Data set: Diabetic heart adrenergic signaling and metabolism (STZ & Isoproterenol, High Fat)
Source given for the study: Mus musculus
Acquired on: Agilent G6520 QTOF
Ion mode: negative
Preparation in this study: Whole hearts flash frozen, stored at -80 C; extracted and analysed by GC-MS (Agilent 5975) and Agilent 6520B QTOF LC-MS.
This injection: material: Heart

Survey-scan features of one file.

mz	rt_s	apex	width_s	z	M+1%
291.081	1996	7.3e2	9	-	-
227.185	1997	7.6e2	16	-	-
327.016	1997	6.7e2	8	-	-
392.269	1999	1.2e3	11	1	41
430.955	1999	6.5e2	31	-	-
600.214	1999	6.5e2	16	-	-
345.071	2000	1.1e3	71	-	-
256.221	2000	7.5e2	20	-	-
407.136	2000	7.0e2	30	-	-
176.889	2001	1.2e3	8	-	-
444.112	2001	7.3e2	33	-	-
227.189	2001	7.0e2	17	-	-
338.869	2002	7.8e2	10	-	-
260.905	2004	8.6e2	31	-	-
291.085	2004	8.3e2	10	-	-
280.968	2004	7.8e2	24	-	-
318.131	2005	6.5e2	12	-	-
519.091	2006	8.1e2	7	-	-
461.257	2007	6.8e2	25	-	-
389.290	2009	1.0e3	18	-	-
325.164	2009	6.5e2	32	-	-
937.971	2010	9.8e2	9	-	-
433.271	2010	6.8e2	40	-	-
234.910	2011	9.7e2	17	-	-
265.012	2012	8.6e2	23	-	-
262.994	2013	1.2e3	9	-	-
327.010	2013	9.7e2	19	-	-
637.180	2015	1.0e3	55	-	-
984.961	2015	6.8e2	10	-	-
192.057	2016	7.7e2	89	-	-
480.948	2017	6.6e2	29	-	-
367.225	2019	1.1e3	14	-	-
332.899	2019	6.6e2	42	-	-
156.937	2021	7.3e2	27	-	-
193.043	2023	9.8e2	87	-	-
241.201	2024	6.6e2	32	-	-
234.908	2025	9.2e2	18	-	-
318.128	2025	7.1e2	32	-	-
389.291	2026	1.1e3	8	-	-
209.055	2027	7.8e2	56	-	-
600.207	2028	7.8e2	34	-	-
227.187	2028	6.9e2	65	-	-
329.076	2029	6.9e2	27	-	-
327.014	2030	7.8e2	11	-	-
261.039	2031	6.6e2	17	-	-
316.864	2032	1.2e3	121	-	-
367.223	2032	1.2e3	20	-	-
330.956	2032	1.0e3	84	-	-
256.220	2032	6.4e2	29	-	-
330.902	2033	1.2e3	53	-	-
176.889	2033	1.2e3	10	-	-
311.895	2034	6.6e2	21	-	-
180.979	2034	6.5e2	53	-	-
380.955	2035	8.0e2	55	-	-
314.885	2036	7.4e2	16	-	-
265.132	2037	1.0e3	60	-	-
318.864	2038	8.6e2	29	-	-
120.028	2038	7.9e2	39	-	-
318.133	2038	6.9e2	9	-	-
440.852	2038	6.7e2	12	-	-
176.970	2039	9.7e2	72	-	-
230.973	2041	8.3e2	23	-	-
230.970	2042	6.9e2	17	-	-
262.991	2043	1.3e3	32	-	-
234.906	2043	8.7e2	9	-	-
292.871	2043	7.1e2	26	-	-
290.044	2045	7.2e2	40	-	-
302.912	2045	7.0e2	40	-	-
318.128	2046	6.5e2	8	-	-
171.126	2047	7.4e2	15	-	-
284.247	2049	7.9e2	4	-	-
134.963	2049	6.5e2	56	-	-
192.059	2049	6.5e2	9	-	-
265.013	2050	8.6e2	21	-	-
209.056	2050	8.3e2	17	-	-
234.986	2052	9.9e2	64	-	-
130.984	2052	7.3e2	27	-	-
519.080	2052	7.0e2	6	-	-
214.900	2054	7.1e2	22	-	-
290.049	2054	6.6e2	6	-	-
120.027	2058	7.3e2	29	-	-
600.204	2058	6.9e2	8	-	-
636.184	2059	9.7e2	85	-	-
332.895	2059	6.7e2	8	-	-
138.931	2060	6.8e2	19	-	-
163.828	2061	6.6e2	39	-	-
291.077	2063	6.4e2	10	-	-
422.210	2065	8.8e2	17	-	-
274.036	2066	1.1e3	80	-	-
209.053	2066	8.5e2	14	-	-
280.967	2067	9.2e2	26	-	-
188.927	2068	9.3e2	129	-	-
192.056	2068	8.8e2	11	-	-
345.069	2069	8.9e2	16	-	-
291.083	2070	7.6e2	10	-	-
380.960	2071	7.8e2	7	-	-
134.961	2071	6.8e2	47	-	-
262.993	2072	1.2e3	37	-	-
155.936	2072	7.2e2	85	-	-
828.953	2073	7.4e2	44	-	-
130.983	2073	6.6e2	16	-	-
636.181	2074	9.7e2	34	-	-
318.131	2075	7.1e2	38	-	-
156.938	2078	7.0e2	16	-	-
174.943	2079	1.1e3	53	-	-
422.209	2079	9.2e2	23	-	-
444.112	2080	7.9e2	44	-	-
171.126	2080	6.7e2	31	-	-
176.969	2081	7.3e2	7	-	-
120.025	2085	7.0e2	9	-	-
174.946	2086	7.4e2	6	-	-
519.088	2088	8.0e2	88	-	-
242.947	2088	7.3e2	8	-	-
209.052	2090	7.2e2	7	-	-
234.988	2091	7.0e2	6	-	-
284.253	2092	8.4e2	11	-	-
248.038	2092	6.5e2	16	-	-
280.965	2094	7.2e2	14	-	-
260.903	2096	7.7e2	14	-	-
